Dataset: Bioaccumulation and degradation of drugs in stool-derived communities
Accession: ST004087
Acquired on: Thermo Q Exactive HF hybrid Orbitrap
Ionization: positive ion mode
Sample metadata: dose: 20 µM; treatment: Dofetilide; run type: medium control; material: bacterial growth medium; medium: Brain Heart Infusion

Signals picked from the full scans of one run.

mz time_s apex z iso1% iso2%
268.1293 124 2.1e6 1 14 -
151.0867 124 1.1e6 - - -
678.4192 124 5.5e5 1 35 -
324.1456 124 4.8e5 - - -
126.0663 124 4.6e5 - - -
240.1233 124 4.4e5 - - -
243.0801 124 4.3e5 - - -
684.3720 124 4.2e5 1 49 -
316.1870 124 4.0e5 - - -
429.2351 124 3.7e5 - - -
538.3606 124 3.3e5 - - -
171.1129 124 3.3e6 1 7 -
140.0707 124 2.7e6 - - -
113.0712 124 1.9e6 - - -
155.1180 124 1.5e6 - - -
174.1238 124 1.5e6 - - -
282.1926 124 1.3e6 - - -
239.0851 124 1.1e6 - - -
106.0866 124 9.5e5 - - -
359.2081 124 7.2e5 - - -
154.1088 124 6.5e5 - - -
172.1081 124 5.7e5 - - -
157.0973 124 5.5e5 - - -
385.2086 124 4.3e5 - - -
411.2241 124 3.3e5 - - -
314.0920 125 4.1e6 1 11 -
377.1459 125 2.4e6 1 20 -
210.1127 125 1.5e6 - - -
172.0970 125 1.2e6 - - -
414.2237 125 8.6e5 - - -
415.2919 125 8.4e5 1 32 -
238.1188 125 8.2e5 - - -
270.2177 125 8.0e5 - - -
532.3137 125 6.8e5 - - -
708.4297 125 6.5e5 - - -
150.0663 125 5.3e5 - - -
273.1444 125 5.3e5 - - -
408.2496 125 4.8e5 - - -
126.0916 125 4.3e5 - - -
273.1270 125 2.5e6 1 15 -
388.2922 125 1.4e6 1 24 -
319.1658 125 1.4e6 1 27 -
143.1180 125 8.3e5 - - -
337.2237 125 7.9e5 - - -
285.1555 125 6.7e5 - - -
415.2347 125 3.8e5 - - -
60.0643 126 1.7e6 - - -
199.1442 126 1.2e6 - - -
252.1822 126 1.1e6 - - -
176.1283 126 1.1e6 - - -
147.0765 126 7.8e5 - - -
447.2607 126 7.8e5 - - -
218.1390 126 7.1e5 - - -
355.1868 126 4.6e5 - - -
238.1078 126 3.6e5 - - -
132.1133 126 4.5e6 - - -
269.0885 126 4.3e6 1 11 -
485.3453 126 3.8e6 1 25 -
231.1166 126 2.6e6 - - -
213.0873 126 1.2e6 - - -
159.1129 126 1.1e6 - - -
301.2236 126 8.6e5 - - -
154.0976 126 6.8e5 - - -
280.1660 126 5.4e5 - - -
226.1550 126 4.9e5 - - -
205.0972 126 4.5e5 - - -
292.1771 126 4.1e5 - - -
244.1293 126 3.5e5 - - -
419.2320 126 3.4e5 - - -
564.3516 127 2.3e6 1 36 -
503.2003 127 2.1e6 - - -
60.0450 127 2.1e6 - - -
443.2504 127 1.5e6 1 27 -
739.4139 127 1.2e6 - - -
215.1392 127 1.2e6 - - -
449.2744 127 1.0e6 - - -
134.1177 127 4.4e5 - - -
143.0816 127 4.4e5 - - -
102.0553 127 3.9e5 - - -
267.1340 127 3.8e5 - - -
110.0715 127 3.4e6 - - -
407.2392 127 3.3e6 1 22 -
234.1129 127 1.9e6 - - -
256.2021 127 1.9e6 - - -
576.3504 127 1.3e6 1 41 -
82.0536 127 1.0e6 - - -
673.3194 127 9.4e5 - - -
247.1291 127 7.7e5 - - -
293.2337 127 6.9e5 - - -
314.1792 127 6.4e5 - - -
249.1603 127 6.2e5 - - -
465.2478 127 5.5e5 - - -
245.1290 127 5.0e5 - - -
459.2634 127 5.0e5 - - -
238.1917 127 2.9e6 - - -
257.1008 127 2.1e6 - - -
293.1725 127 2.0e6 - - -
74.0970 127 1.9e6 - - -
562.3357 127 1.8e6 1 30 -
271.1652 127 1.3e6 - - -
282.1926 127 1.3e6 - - -
287.1714 127 9.2e5 - - -
386.2760 127 8.1e5 - - -
185.0922 127 6.5e5 - - -
482.2977 127 6.2e5 - - -
205.1087 127 5.7e5 - - -
226.1185 127 5.6e5 - - -
387.2602 127 5.6e5 - - -
69.7058 127 4.8e5 - - -
217.1086 127 4.6e5 - - -
665.3064 127 4.6e5 - - -
301.1592 127 4.2e5 - - -
456.2458 127 3.9e5 - - -
169.0973 128 3.0e6 - - -
344.1820 128 1.6e6 - - -
649.3326 128 1.1e6 1 53 -
207.1132 128 1.1e6 - - -
150.0776 128 9.6e5 - - -
694.4143 128 8.4e5 - - -
431.2324 128 7.4e5 - - -
196.1163 128 6.6e5 - - -
685.3662 128 6.2e5 - - -
210.0584 128 3.6e5 - - -
302.5210 128 3.4e5 - - -
140.0899 128 3.8e6 - - -
357.2288 128 3.3e6 1 25 -
195.1607 128 3.1e6 - - -
790.4133 128 8.9e5 1 45 -
350.2075 128 8.4e5 - - -
69.7047 128 6.3e5 - - -
544.3136 128 6.0e5 - - -
159.0919 128 5.8e5 - - -
304.1770 129 4.2e6 - - -
324.1459 129 3.8e6 1 13 -
224.1759 129 2.8e6 - - -
83.0496 129 2.7e6 - - -
297.1270 129 2.6e6 - - -
528.2492 129 1.6e6 - - -
273.1449 129 8.0e5 - - -
67.5474 129 7.4e5 - - -
172.0970 129 7.0e5 - - -
98.0717 129 6.1e5 - - -
67.5485 129 6.0e5 - - -
396.2243 129 5.2e5 - - -
236.1757 129 4.2e5 - - -
589.3440 129 4.1e5 - - -
538.2752 129 3.9e5 - - -
183.1129 129 1.8e6 - - -
118.0977 129 7.6e5 - - -
754.4499 129 6.8e5 - - -
680.3985 129 6.3e5 - - -
297.1813 129 3.9e5 - - -
294.1675 129 1.3e6 - - -
335.0439 129 1.1e6 - - -
202.1551 129 1.1e6 - - -
214.1073 129 8.8e5 - - -
217.1546 129 8.0e5 - - -
413.2757 129 7.4e5 - - -
346.1610 129 5.6e5 - - -
271.1403 129 5.3e5 - - -
235.1525 129 5.1e5 - - -
273.2177 129 4.5e5 - - -
461.2737 129 4.1e5 - - -
725.3989 130 3.8e6 1 47 -
293.1723 130 2.8e6 - - -
235.1008 130 2.0e6 - - -
117.1025 130 1.3e6 - - -
76.0762 130 1.3e6 - - -
513.2686 130 1.0e6 - - -
549.3400 130 9.7e5 - - -
550.3355 130 9.2e5 - - -
273.0747 130 8.6e5 - - -
207.1241 130 8.3e5 - - -
673.4034 130 8.0e5 - - -
479.2869 130 7.8e5 - - -
82.0536 130 7.4e5 - - -
202.1229 130 7.4e5 - - -
235.0928 130 6.2e5 - - -
223.1445 130 6.0e5 - - -
119.0899 130 5.8e5 - - -
253.1186 130 5.0e5 - - -
473.2761 130 4.8e5 - - -
507.2092 130 4.7e5 - - -
630.3611 130 4.6e5 - - -
524.3447 130 3.1e6 1 23 -
581.3663 130 2.3e6 - - -
229.1550 130 1.6e6 - - -
173.1286 130 1.5e6 - - -
657.3976 130 1.5e6 1 37 -
399.2601 130 1.2e6 - - -
158.0966 130 9.0e5 - - -
374.2760 130 7.1e5 - - -
171.1129 130 5.4e5 - - -
361.1983 130 4.6e5 - - -
445.3023 130 4.1e5 - - -
224.1508 130 3.9e5 - - -
631.3203 131 2.3e6 - - -
386.1686 131 2.3e6 - - -
253.1545 131 6.2e5 - - -
732.4656 131 5.3e5 - - -
401.2760 131 4.8e5 - - -
220.1084 131 4.0e5 - - -
267.1163 131 3.8e5 - - -
334.1403 131 3.5e5 - - -
276.1710 131 4.4e6 1 14 -
393.2360 131 3.9e6 - - -
221.1034 131 2.8e6 - - -
638.3878 131 2.2e6 - - -
305.1500 131 1.6e6 - - -
282.1565 131 1.3e6 - - -
326.1713 131 1.3e6 1 18 -
126.0664 131 9.9e5 - - -
315.1917 131 9.2e5 - - -
422.2404 131 9.1e5 - - -
225.1600 131 8.7e5 - - -
433.2449 131 8.3e5 - - -
602.3667 131 7.7e5 - - -
228.0690 131 6.0e5 - - -
60.5460 131 5.1e5 - - -
498.3292 131 4.9e5 - - -
336.1380 131 4.7e5 - - -
170.0813 131 4.6e5 - - -
724.4009 131 4.6e5 - - -
145.0972 131 4.4e5 - - -
243.1835 131 4.3e5 - - -
60.5469 131 4.1e5 - - -
314.1497 131 4.0e5 - - -
455.2618 132 4.6e6 1 23 -
207.0878 132 4.6e6 - - -
213.1235 132 4.6e6 1 11 -
229.0643 132 3.6e6 1 11 -
303.1063 132 3.3e6 - - -
360.1951 132 2.8e6 - - -
376.1605 132 2.1e6 - - -
258.1086 132 1.9e6 - - -
548.2579 132 1.9e6 - - -
461.3336 132 1.6e6 - - -
378.1659 132 1.3e6 - - -
181.0973 132 1.3e6 - - -
210.1602 132 1.2e6 - - -
259.1654 132 1.1e6 - - -
399.2730 132 8.5e5 - - -
321.1446 132 8.0e5 - - -
618.3611 132 7.9e5 - - -
210.1353 132 7.7e5 - - -
351.2023 132 7.7e5 - - -
181.0721 132 7.5e5 - - -
135.0303 132 7.5e5 - - -
241.1547 132 7.5e5 - - -
99.3007 132 7.0e5 - - -
240.1231 132 7.0e5 - - -
210.1109 132 6.5e5 - - -
414.2351 132 6.4e5 - - -
172.9564 132 6.3e5 - - -
436.2194 132 6.3e5 - - -
419.1906 132 5.9e5 - - -
519.2933 132 5.7e5 - - -
379.1979 132 5.5e5 - - -
99.3027 132 5.1e5 - - -
339.1666 132 5.1e5 - - -
62.0358 132 4.8e5 - - -
314.2080 132 4.8e5 - - -
349.1760 132 4.8e5 - - -
477.2717 132 4.6e5 - - -
415.2190 132 4.4e5 - - -
236.0583 132 4.3e5 - - -
317.1710 132 4.1e5 - - -
435.1643 132 3.5e5 - - -
243.1342 132 3.5e5 - - -
414.1876 132 3.4e5 - - -
115.0869 132 3.1e6 - - -
251.1141 132 3.1e6 1 12 -
185.1286 132 2.4e6 - - -
153.0540 132 2.0e6 - - -
239.1391 132 1.7e6 1 13 -
88.0761 132 1.3e6 - - -
271.1653 132 1.3e6 - - -
268.1041 132 1.2e6 - - -
346.2340 132 1.1e6 - - -
236.1759 132 1.1e6 - - -
225.0872 132 9.8e5 - - -
355.1613 132 9.5e5 - - -
428.2507 132 9.1e5 - - -
358.2089 132 8.6e5 - - -
182.0813 132 8.6e5 - - -
547.2979 132 8.4e5 - - -
441.2235 132 8.3e5 - - -
185.0923 132 7.8e5 - - -
170.0926 132 7.1e5 - - -
259.1291 132 6.7e5 - - -
302.1712 132 6.6e5 - - -
232.1291 132 5.6e5 - - -
350.2077 132 4.6e5 - - -
228.1346 132 4.0e5 - - -
373.2449 132 3.5e5 - - -
304.1661 132 4.4e6 1 20 -
404.1332 132 2.6e6 - - -
358.1430 132 2.2e6 1 17 -
604.3455 132 1.5e6 1 40 -
209.1286 132 1.4e6 - - -
240.1708 132 1.3e6 - - -
335.1460 132 1.1e6 - - -
140.0820 132 1.1e6 - - -
258.1339 132 9.5e5 - - -
279.6682 132 6.4e5 - - -
250.1189 132 5.9e5 - - -
145.1337 132 5.2e5 - - -
123.0555 132 4.8e5 - - -
720.3822 132 3.9e5 - - -
552.2797 132 3.6e5 - - -
190.1075 132 3.5e5 - - -
235.0749 133 1.8e6 - - -
345.2213 133 1.6e6 2 36 -
429.2348 133 9.2e5 - - -
217.1183 133 9.0e5 - - -
484.3129 133 8.3e5 - - -
232.1678 133 7.4e5 - - -
219.0975 133 6.2e5 - - -
199.1080 133 5.6e5 - - -
653.3401 133 4.6e5 - - -
183.0765 133 4.4e5 - - -
318.1660 133 4.0e5 - - -
132.5722 133 4.0e5 - - -
266.1138 133 3.9e5 - - -
188.1395 133 3.4e5 - - -
189.1235 133 3.4e5 - - -
344.1818 133 2.6e6 1 13 -
689.4351 133 2.4e6 1 41 11
225.1236 133 1.2e6 - - -
317.1821 133 1.2e6 - - -
203.1294 133 1.2e6 - - -
193.0973 133 6.3e5 - - -
338.1825 134 2.4e6 1 15 -
233.1035 134 2.0e6 - - -
419.2323 134 1.7e6 1 19 -
162.0762 134 7.6e5 - - -
228.1231 134 6.9e5 - - -
291.1343 134 5.4e5 - - -
711.0706 134 2.8e6 - - -
709.0736 134 1.4e6 - - -
329.1499 134 1.1e6 - - -
474.2352 134 8.1e5 1 35 -
719.0589 134 6.4e5 - - -
334.1400 134 5.4e5 - - -
338.0504 134 4.5e5 - - -
303.2110 134 4.3e5 - - -
446.0542 134 4.2e5 - - -
497.0605 134 3.3e5 - - -
713.0677 135 3.4e6 1 10 81
343.1879 135 3.3e6 1 19 -
132.0657 135 2.8e6 - - -
717.0618 135 1.7e6 - - -
146.0813 135 1.6e6 - - -
279.0983 135 1.3e6 - - -
226.1186 135 6.0e5 - - -
499.0576 135 4.4e5 - - -
444.0572 135 4.0e5 - - -
340.0478 135 3.7e5 - - -
202.0824 135 3.0e6 - - -
160.1082 135 2.4e6 - - -
247.1080 135 2.2e6 1 13 -
185.0558 135 1.2e6 - - -
213.0870 135 8.0e5 - - -
229.0833 135 6.8e5 - - -
130.0501 135 6.5e5 - - -
136.0758 135 4.6e5 - - -
261.1273 135 3.8e5 - - -
169.0609 135 3.4e5 - - -
174.0763 135 3.3e5 - - -
375.1913 135 1.4e6 - - -
157.1085 135 1.4e6 - - -
336.1919 135 1.3e6 - - -
490.2763 135 1.1e6 - - -
253.0298 135 1.0e6 - - -
371.1931 135 7.3e5 - - -
332.1275 135 7.3e5 - - -
288.1559 135 5.2e5 - - -
559.3155 135 5.1e5 - - -
167.1180 135 4.9e5 - - -
375.2033 135 4.5e5 - - -
158.0813 135 4.2e5 - - -
216.0979 136 3.6e6 - - -
273.1919 136 1.8e6 - - -
287.1717 136 1.6e6 - - -
63.7904 136 1.6e6 - - -
84.9117 136 1.4e6 - - -
159.1242 136 1.2e6 - - -
125.0713 136 9.1e5 - - -
86.9091 136 7.8e5 - - -
427.2072 136 6.0e5 - - -
70.0661 136 5.3e5 - - -
194.1291 136 5.0e5 - - -
186.1239 136 4.8e5 - - -
321.1559 136 4.3e5 - - -
141.1023 136 4.4e6 - - -
229.0643 136 4.2e6 - - -
227.1392 136 3.1e6 - - -
196.0970 136 2.0e6 - - -
408.2241 136 1.6e6 - - -
210.1007 136 1.5e6 - - -
